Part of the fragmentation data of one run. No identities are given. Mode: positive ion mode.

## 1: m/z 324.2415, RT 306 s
mass_to_charge: [100.0241,109.1076,110.9864,120.0462,146.0619,150.0370,156.0841,159.0709,160.0761,162.0649,168.0863,172.0786,173.0879,174.0861,175.0630,178.0338,179.0370,182.1001,183.0744,184.0789,185.0842,186.0909,190.0357,196.0781,198.0932,199.1015,201.1235,202.0918,210.0923,212.1052,215.1259,224.1126,225.1219,226.1303,228.1323,230.0256]
height: [5,5,4,12,37,14,5,48,15,4,9,100,27,5,5,51,5,10,19,36,36,19,14,12,66,38,4,5,4,5,5,7,16,5,8,14]

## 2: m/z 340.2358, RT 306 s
mass_to_charge: [109.0943,154.1393,159.0681,159.2052,160.0713,162.0568,168.0837,171.0739,172.0772,173.0807,175.0692,176.0680,184.0775,186.0593,188.0773,196.0776,197.0853,198.0913,200.1120,212.1355,216.1086,222.0996,224.1133,228.0995,231.1184,238.1284,241.1474,254.1559,259.1492,281.1982,282.2787,312.2597,322.2157,323.2119,324.2277,340.2338]
height: [11,13,100,12,16,21,12,14,49,26,18,29,23,28,32,29,14,35,16,15,11,14,13,14,12,16,14,11,12,11,11,11,15,21,16,72]

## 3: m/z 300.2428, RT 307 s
mass_to_charge: [158.0644,159.0717,160.0741,168.0833,172.0790,173.0850,184.0777,185.0857,186.0920,198.0938,214.1254,298.2203]
height: [4,87,17,5,74,15,31,24,15,3,4,100]

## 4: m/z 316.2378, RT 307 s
mass_to_charge: [130.0679,144.0464,146.0620,147.0697,158.0623,159.0703,160.0743,161.0510,162.0570,163.0577,172.0788,173.0844,174.0574,175.0654,176.0693,184.0816,186.0927,187.0943,188.0739,189.0777,200.1040,201.0915,202.0824,214.1218,242.1591,298.2204,299.2124,314.2159]
height: [2,8,8,3,8,100,14,2,27,5,38,5,9,37,14,2,25,4,20,5,7,4,4,3,4,12,3,76]

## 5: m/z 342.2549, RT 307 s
mass_to_charge: [93.0673,107.0863,130.0746,133.0500,143.0689,146.0653,153.1295,157.0490,158.0650,159.0705,160.0779,162.0557,163.0773,171.0785,172.0779,173.0815,175.0654,176.0688,178.0524,183.0712,184.0787,185.0871,186.0860,188.0802,196.0769,198.0918,200.1050,202.0984,212.1092,226.1294,230.1250,238.1203,242.1494,244.1356,324.2240,340.2278]
height: [10,10,10,11,11,10,8,8,16,100,20,38,8,8,21,17,23,22,9,26,26,25,40,9,11,35,16,11,21,9,16,30,8,13,23,76]

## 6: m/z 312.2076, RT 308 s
mass_to_charge: [119.0789,120.0334,126.0929,128.0543,134.9980,146.0614,147.0692,159.0681,162.0592,172.0812,173.0832,174.0577,175.0656,176.0733,184.0816,186.0597,187.0639,188.0736,189.0782,193.0347,196.0802,198.0878,199.0647,200.0730,202.0874,207.0141,212.0677,219.0323,227.0980,229.1456,242.1181,245.1026,246.1164,258.2262,263.1196,270.2007]
height: [4,4,5,4,8,37,28,23,10,6,4,25,100,12,5,25,9,66,13,4,4,8,6,5,13,4,5,4,10,4,4,10,5,4,5,5]

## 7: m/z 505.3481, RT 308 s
mass_to_charge: [83.0868,95.0850,97.0657,109.1053,111.1177,115.0731,125.1310,135.1196,136.1248,153.1306,154.1331,171.1403,172.1457,189.1469,503.3459]
height: [8,4,4,3,10,2,3,26,6,100,11,52,4,2,3]

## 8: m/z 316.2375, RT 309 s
mass_to_charge: [144.0473,146.0597,147.0700,158.0634,159.0703,160.0741,162.0565,163.0598,172.0783,173.0838,174.0605,175.0652,176.0732,184.0756,186.0927,187.1007,188.0747,198.0926,200.1058,214.1195,298.2222,299.2267,314.2143]
height: [4,5,5,6,100,12,26,3,26,7,3,23,6,3,23,4,14,2,4,3,9,4,39]

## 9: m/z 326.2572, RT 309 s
mass_to_charge: [146.0507,158.0628,159.0705,160.0751,161.0829,168.0841,170.0700,172.0785,173.0829,175.0629,182.1019,183.0709,184.0776,185.0835,186.0905,196.0813,197.0803,198.0942,199.1015,200.1061,201.1178,210.0996,212.1072,214.1220,224.1083,226.1216,228.1471,254.1569,256.1786,324.2334]
height: [2,3,30,18,3,3,4,100,15,2,3,3,27,15,13,2,3,49,15,8,3,3,6,2,7,3,2,3,2,100]

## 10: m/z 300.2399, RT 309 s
mass_to_charge: [135.0056,140.1187,159.0707,160.0741,172.0768,173.0809,175.0672,184.0822,185.0854,186.0628,187.0599,188.0661,198.0976,200.0733,201.0781,211.0506,214.1177,216.0992,221.0747,227.0664,228.1337,242.1638,296.1962,298.2185,298.3248]
height: [5,4,68,9,28,5,21,22,17,29,4,7,4,4,4,3,9,4,5,4,3,6,4,100,4]

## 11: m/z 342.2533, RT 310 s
mass_to_charge: [158.0626,159.0707,160.0794,162.0552,171.0695,172.0791,173.0795,175.0666,176.0701,183.0711,184.0765,185.0832,186.0734,196.0779,197.0816,198.0942,199.0995,200.1037,202.0865,211.1016,212.1146,214.1007,225.1208,228.1382,230.1210,238.1316,240.1288,244.1326,252.1383,254.1659,258.1530,272.1652,322.2178,324.2333,325.2328,340.2324]
height: [34,100,12,18,6,67,12,18,24,15,8,23,11,10,8,23,6,10,9,6,17,5,7,5,11,7,5,8,10,6,14,7,8,25,9,62]

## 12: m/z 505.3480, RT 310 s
mass_to_charge: [81.0710,93.0743,95.0889,97.0656,107.0864,111.1156,115.0753,135.1185,136.1218,153.1305,154.1323,155.1390,171.1410,172.1418,189.1570,503.3610]
height: [2,3,4,4,6,7,3,32,3,100,9,3,54,4,3,2]

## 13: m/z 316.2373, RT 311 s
mass_to_charge: [120.0446,130.0701,144.0453,146.0635,158.0630,159.0711,160.0742,161.0750,162.0575,170.0986,172.0794,173.0843,174.0608,175.0672,176.0718,184.0804,186.0938,187.0989,188.0725,189.0781,200.1110,214.1239,228.1405,242.1582,256.1813,298.2177,314.2141]
height: [2,4,4,6,10,100,16,2,30,4,22,11,4,24,8,2,47,4,15,5,4,5,4,5,3,10,49]

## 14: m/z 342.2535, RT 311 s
mass_to_charge: [146.0632,158.0621,159.0717,160.0752,162.0651,168.0838,171.0746,172.0780,173.0842,174.0596,175.0634,176.0707,182.0934,183.0729,184.0774,185.0871,186.0890,188.0750,196.0756,197.0929,198.0917,199.1014,200.1084,201.1079,216.1029,224.1065,226.1264,228.1416,230.1183,238.1338,244.1367,252.1434,322.2197,324.2289,325.2332,340.2295]
height: [7,24,100,24,10,6,6,58,29,14,31,12,6,14,23,19,37,12,18,10,32,10,18,6,6,7,10,9,10,6,14,7,7,38,10,89]

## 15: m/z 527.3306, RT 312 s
mass_to_charge: [71.0504,124.9862,169.0520,187.0607,188.0728,191.0301,203.0264,203.0936,211.1323,212.1287,213.0836,214.1176,219.0139,221.1035,226.0881,229.1480,244.1759,245.0332,263.1182,268.1740,270.1824,271.1980,278.1817,313.1649,314.0927,317.1333,353.1092,357.1882,358.1917,381.2609,382.2649,383.2680,397.1839,415.2320,424.2685,524.2511]
height: [4,4,11,20,5,3,5,4,82,4,4,6,3,5,3,7,3,3,5,5,6,6,4,4,3,4,3,68,16,100,24,8,4,5,3,4]

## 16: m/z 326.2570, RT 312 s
mass_to_charge: [110.0952,129.0736,130.0603,145.0527,146.0619,158.0615,159.0701,160.0769,161.0847,169.0852,170.0706,172.0783,173.0840,174.0778,177.0421,182.0963,183.0687,184.0786,185.0850,186.0988,188.0728,196.0756,196.1678,198.0946,199.0984,200.1069,210.0908,212.1152,224.1139,225.1153,226.1213,228.0987,240.1391,242.1483,284.2432,324.2357]
height: [2,2,2,4,2,2,58,16,2,3,2,93,30,2,3,3,8,15,13,10,3,3,2,40,10,5,7,4,4,4,3,3,4,2,3,100]

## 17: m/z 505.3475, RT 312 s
mass_to_charge: [81.0728,85.0269,93.0701,97.0694,107.0888,109.1051,111.1147,129.0954,135.1191,136.1260,153.1311,154.1345,171.1395,172.1466]
height: [2,3,3,3,3,2,5,3,26,6,100,10,66,3]

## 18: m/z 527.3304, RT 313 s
mass_to_charge: [93.0736,137.1321,143.0091,169.0456,171.1385,187.0602,194.0992,211.1328,212.1407,213.1394,239.0833,245.1357,258.1550,269.1769,287.1223,291.2155,301.1879,305.1177,313.1042,314.0910,327.0738,327.1545,327.2813,329.1751,331.1440,357.1884,358.1987,359.2037,381.2666,382.2630,385.1869,410.1819,411.1994,415.2384,471.1315,511.3427]
height: [5,4,5,10,5,17,6,77,11,5,5,4,5,5,5,5,4,7,5,5,4,4,5,4,4,80,20,5,100,13,6,4,13,4,5,4]

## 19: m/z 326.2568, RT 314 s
mass_to_charge: [159.0711,160.0759,168.0805,170.0585,172.0784,173.0851,175.0640,182.0990,183.0711,184.0777,185.0833,186.0959,188.0698,196.0804,197.0771,198.0939,199.1017,200.1062,210.0930,212.1115,214.1249,224.1078,225.1130,238.1306,256.2045,324.2354]
height: [41,22,4,3,63,16,3,4,10,18,12,11,2,3,4,27,7,2,4,3,4,5,3,4,2,100]

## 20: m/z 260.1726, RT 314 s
mass_to_charge: [147.0678,158.0573,162.0602,174.0526,175.0694,176.0752,186.0520,188.0789,189.0827,201.0694,258.1797]
height: [45,18,33,15,100,15,36,38,20,15,22]

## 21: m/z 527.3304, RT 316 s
mass_to_charge: [98.9815,158.0573,169.0490,183.0974,187.0611,211.1328,212.1384,227.1050,244.1858,245.0446,245.1121,252.1683,270.1864,280.1838,301.1348,313.0903,326.2558,329.1545,338.1398,347.7002,357.1906,358.1968,359.1916,363.2619,381.2604,382.2671,383.2554,385.4454,421.2018,425.2229,437.2114,439.2336,463.2647,509.3268,524.2800,525.3051]
height: [4,5,11,4,21,100,6,9,4,3,6,4,3,4,6,3,4,4,4,5,72,8,4,4,89,18,4,6,4,4,7,4,5,5,4,5]

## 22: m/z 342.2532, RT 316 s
mass_to_charge: [102.0937,130.0703,132.0495,145.0505,158.0631,159.0704,160.0751,162.0622,163.0564,168.0838,172.0771,173.0817,175.0664,176.0761,183.0695,184.0783,185.0835,186.0925,187.1003,188.0731,198.0940,199.0982,200.1084,201.1115,212.1098,214.1202,217.1125,226.1273,227.0666,228.1377,244.1339,301.1534,302.1497,324.2352,325.2357,340.2239]
height: [8,11,8,11,16,100,16,6,7,5,51,12,16,14,8,13,12,22,6,16,14,7,20,9,9,11,6,17,8,9,23,6,7,32,8,15]

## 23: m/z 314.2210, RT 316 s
mass_to_charge: [91.0555,92.0618,146.0610,147.0679,158.0573,159.0651,162.0624,170.0941,172.0779,174.0621,175.0664,184.0797,185.0824,186.0642,187.0688,188.0744,189.0760,196.0944,198.0918,199.0607,200.0735,202.0825,203.0989,209.0831,210.0981,212.0763,214.1198,217.0280,227.0977,228.0955,242.1086,245.1118,263.1205,268.2164,270.1850,312.2213]
height: [10,7,17,9,8,13,8,8,11,31,100,8,9,22,5,53,20,6,8,6,8,8,7,5,5,9,8,7,11,6,5,14,7,6,8,29]

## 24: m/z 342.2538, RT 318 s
mass_to_charge: [120.0829,158.0624,159.0724,160.0733,162.0593,172.0788,173.0830,174.0585,175.0673,176.0767,177.0730,184.0770,185.0883,186.0978,187.0952,187.9942,188.0704,198.0953,200.1106,201.1147,202.0846,214.1236,225.1308,226.1265,230.1322,235.1673,242.1569,244.1404,256.1620,258.1552,268.1682,282.1934,314.2230,324.2324,325.2390,340.2284]
height: [6,18,100,26,35,75,23,18,33,5,10,21,6,30,9,7,26,19,7,6,7,8,5,6,9,6,5,28,6,8,7,6,6,48,16,14]

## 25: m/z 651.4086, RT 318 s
mass_to_charge: [85.0281,93.0737,97.0632,99.0513,101.0660,109.1039,111.1209,112.0500,129.0592,135.1181,136.1264,147.0643,151.0766,153.1302,154.1369,157.0494,171.1402,183.0803,189.1461,201.0720,239.0856,257.0931,263.0529,272.2078,276.1127,281.7225,293.1223,312.2376,325.2782,327.2585,354.2802,359.3006,367.2578,375.2652,649.4426]
height: [5,7,7,5,9,8,6,5,9,30,5,6,5,98,16,5,100,5,10,7,8,9,4,7,6,7,14,5,5,4,5,6,6,5,6]

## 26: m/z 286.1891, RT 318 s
mass_to_charge: [113.0164,130.0677,132.0451,135.1095,144.0427,146.0623,147.0732,156.0844,158.0654,159.0721,162.0570,170.0647,174.0580,175.0639,176.0737,184.0774,186.0557,187.0645,188.0732,189.0094,201.0869,202.0892,204.0631,207.0881,214.1286,240.1293,247.1231,249.1714,268.1742,284.3300,286.1853]
height: [4,3,5,5,4,13,14,5,8,4,5,4,16,79,16,6,71,14,48,4,3,20,6,5,5,3,10,3,4,17,100]

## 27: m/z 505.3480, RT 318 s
mass_to_charge: [83.0838,93.0713,97.0675,101.0600,107.0878,109.1053,111.1186,135.1189,136.1241,153.1306,154.1328,171.1408,172.1461]
height: [2,2,4,3,4,3,5,34,3,100,10,41,3]

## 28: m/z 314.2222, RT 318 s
mass_to_charge: [83.0532,98.9752,115.0588,137.0650,141.0182,144.0821,146.0591,147.0733,158.0735,159.0705,170.0980,172.0822,173.0870,174.0559,175.0653,177.0761,184.0854,186.0644,188.0738,189.0786,198.0890,201.0802,202.0875,203.0265,212.0986,221.1077,226.0978,227.0956,245.1042,263.0561,266.1530,266.2570,271.1152,300.1480,312.2087,314.2184]
height: [9,7,11,6,10,6,28,18,5,13,17,6,5,12,44,7,10,24,38,16,10,12,5,13,7,12,6,10,18,6,5,5,8,6,17,100]

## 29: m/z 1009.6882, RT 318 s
mass_to_charge: [111.0497,129.0589,135.1195,147.0654,153.0585,153.1301,154.1341,171.0663,171.1415,172.1444,189.1518,190.1516,239.0948,257.1042,275.1158,293.1253,341.2711,342.2788,359.2805,360.2864]
height: [2,2,8,2,3,66,5,3,100,7,41,5,6,6,5,13,13,4,16,2]

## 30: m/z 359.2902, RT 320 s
mass_to_charge: [69.0713,70.0814,71.0504,76.9935,81.0710,93.0727,95.0884,97.0653,107.0898,109.0984,110.1087,111.1072,112.0906,135.1208,136.1190,153.1303,154.1331,158.9803,171.1456,253.0500,263.2288,344.3216,357.2739,357.3582]
height: [12,10,16,12,18,38,23,22,7,14,18,6,5,69,22,100,19,7,23,6,5,6,6,7]

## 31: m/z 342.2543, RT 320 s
mass_to_charge: [144.0444,158.0640,159.0713,160.0766,161.0737,162.0594,172.0780,173.0843,174.0599,175.0641,176.0677,184.0829,185.0933,186.0951,188.0748,198.0948,199.1008,200.1102,201.1129,202.0851,210.0949,212.1057,214.1291,216.1041,226.1232,229.1361,230.1204,240.1448,244.1363,254.1637,258.1564,270.1823,282.1956,324.2308,325.2425,340.2745]
height: [4,20,100,13,4,16,45,16,11,39,8,20,7,22,24,10,9,19,6,7,5,6,6,5,4,5,8,5,13,8,6,6,6,30,8,5]

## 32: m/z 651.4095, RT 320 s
mass_to_charge: [85.0340,97.0633,107.0800,111.0538,111.1142,121.1049,129.0913,135.1175,146.0504,152.8681,153.1314,171.1377,172.1439,173.0871,173.1458,181.0936,183.0631,199.1850,239.0973,239.2413,240.0998,275.1181,304.1255,306.1742,324.2331,328.1932,342.2490,343.2526,370.0482,371.2509,509.3994,511.4009,591.0823]
height: [10,10,8,9,10,10,11,34,9,7,100,71,17,12,8,13,11,24,13,9,8,12,9,18,8,8,5,12,8,9,10,10,8]

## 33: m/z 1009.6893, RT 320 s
mass_to_charge: [129.0570,135.1200,147.0676,153.1308,154.1318,171.1418,172.1446,189.1520,190.1525,199.1723,239.0933,257.1000,275.1189,293.1266,294.1320,341.2737,342.2736,359.2799,360.2902]
height: [3,7,2,53,7,100,16,28,4,2,6,5,6,10,2,10,3,16,7]

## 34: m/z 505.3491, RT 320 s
mass_to_charge: [81.0729,83.0866,93.0727,95.0876,97.0654,101.0596,107.0886,109.1037,111.1138,115.0752,135.1189,153.1303,154.1329,163.1510,171.1398,172.1455]
height: [3,3,4,4,6,2,8,3,2,2,26,100,14,2,56,3]

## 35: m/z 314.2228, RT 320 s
mass_to_charge: [120.0271,133.0550,143.0741,146.0580,146.9916,147.0706,149.0310,153.0731,153.1362,154.0604,159.0734,160.0807,169.0854,170.0977,171.1054,172.0794,174.0562,175.0655,176.0781,186.0595,188.0731,189.0776,193.1593,198.0992,200.0749,201.0746,202.0896,203.0348,212.1068,227.1039,229.0305,245.1077,246.1064,268.1429,286.2068,312.2237]
height: [10,13,13,27,8,29,8,7,7,7,12,14,8,27,9,17,20,100,8,84,63,28,8,20,15,7,22,7,7,7,8,12,9,7,7,28]

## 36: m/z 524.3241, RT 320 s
mass_to_charge: [109.1011,136.1265,147.0612,153.1283,154.1339,171.1453,177.0083,187.0602,198.0981,211.1305,212.1822,219.1744,245.0310,249.1714,253.1412,263.0445,263.1338,266.1635,279.8535,281.1559,286.1799,287.1295,300.1923,331.1438,340.1357,341.1474,357.1883,373.1569,381.2632,385.2833,397.1838,417.2350,425.2673,479.2741,481.2856,509.3026]
height: [8,8,10,13,28,32,8,28,9,100,9,8,9,10,13,10,10,11,9,12,21,11,11,8,8,10,53,11,99,9,9,11,11,8,10,15]

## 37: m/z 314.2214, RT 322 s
mass_to_charge: [120.0479,130.0669,132.0574,134.0594,146.0669,147.0715,158.0602,159.0730,160.0692,161.1413,162.0569,169.0935,170.0981,172.0820,174.0589,175.0655,176.0666,184.0865,186.0583,187.0543,188.0731,189.0757,192.0621,197.0959,198.0948,199.1002,200.0777,202.0856,212.1088,213.0876,214.0896,227.0858,230.1215,259.1596,296.2019,312.2267]
height: [6,5,5,6,23,18,8,14,6,5,8,5,48,11,10,100,6,7,43,8,56,7,5,7,14,5,6,7,5,5,7,6,7,5,6,31]

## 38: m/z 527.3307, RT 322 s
mass_to_charge: [135.1168,155.0746,179.1516,187.0601,211.1341,212.1385,228.1340,239.0932,242.1483,244.1128,252.1683,258.2062,260.1764,268.1739,270.1862,281.7437,287.1724,301.1313,303.1256,308.1959,327.3389,337.3316,342.2781,343.1395,357.1901,368.2476,371.1399,381.2608,382.1116,382.2654,383.1860,427.2407,435.2353,487.0352,509.3142,524.5867]
height: [12,9,7,8,45,17,8,7,17,7,9,8,15,9,8,17,9,10,12,8,10,8,10,10,100,9,9,58,8,19,7,7,9,8,20,7]

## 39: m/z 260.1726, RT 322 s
mass_to_charge: [93.0613,104.0479,111.0805,120.0340,130.0821,132.0816,146.0637,147.0687,158.0653,159.0713,173.0869,174.0862,175.0658,176.0685,186.0642,187.0650,188.0712,189.0793,200.1124,202.0919]
height: [11,8,9,10,9,8,30,33,10,10,12,9,100,26,23,13,29,7,11,12]

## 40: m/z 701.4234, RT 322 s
mass_to_charge: [111.0469,129.0591,169.0534,172.1489,175.0547,200.1756,211.1255,227.0186,229.0621,239.1621,240.1686,253.0801,288.1995,300.0374,307.0556,315.1025,316.1152,333.1317,334.1082,356.1418,357.1805,375.2649,377.2554,379.2388,391.1855,392.0937,409.2889,410.2995,475.5829,503.2454,504.2402,523.3173,531.2652,537.2167,555.3478,556.3499]
height: [10,10,10,11,12,11,13,11,16,11,8,8,7,16,12,88,24,19,10,9,14,14,12,8,10,8,100,29,10,36,11,8,12,7,26,14]

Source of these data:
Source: Pseudomonas aeruginosa
Instrument: microTOF LC
Run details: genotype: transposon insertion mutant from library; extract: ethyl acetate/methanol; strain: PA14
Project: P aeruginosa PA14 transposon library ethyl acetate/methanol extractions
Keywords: proteomics
